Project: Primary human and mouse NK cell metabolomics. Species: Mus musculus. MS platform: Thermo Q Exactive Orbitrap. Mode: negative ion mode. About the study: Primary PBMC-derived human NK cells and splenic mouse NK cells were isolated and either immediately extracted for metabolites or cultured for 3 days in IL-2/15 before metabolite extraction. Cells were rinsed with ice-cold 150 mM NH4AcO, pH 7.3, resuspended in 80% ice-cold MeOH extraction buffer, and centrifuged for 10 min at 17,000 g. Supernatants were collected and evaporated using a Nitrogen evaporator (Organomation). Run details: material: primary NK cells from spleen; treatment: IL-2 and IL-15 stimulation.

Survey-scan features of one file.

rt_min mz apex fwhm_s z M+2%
27.43 240.144 1.1e4 24 - -
27.48 166.061 2.4e4 29 - -
27.48 166.957 1.1e4 19 - -
27.51 166.046 2.5e4 14 - -
27.51 331.140 1.1e4 27 - -
27.51 186.998 9.9e3 38 - -
27.51 298.130 9.3e3 19 - -
27.56 247.155 1.2e4 24 - -
27.56 87.045 9.3e3 15 - -
27.56 490.874 7.8e3 12 - -
27.59 194.940 1.4e4 72 - -
27.59 188.071 1.0e4 17 - -
27.59 129.019 1.0e4 31 - -
27.64 101.010 1.1e4 50 - -
27.64 312.161 9.6e3 22 - -
27.67 285.207 1.1e4 36 - -
27.67 303.182 8.3e3 19 - -
27.76 317.125 1.1e4 19 - -
27.80 644.538 1.4e4 24 - -
27.80 366.035 1.1e4 15 - -
27.80 210.076 1.0e4 15 - -
27.84 272.884 1.2e4 15 - -
27.84 122.025 1.1e4 41 - -
27.84 636.023 8.1e3 12 - -
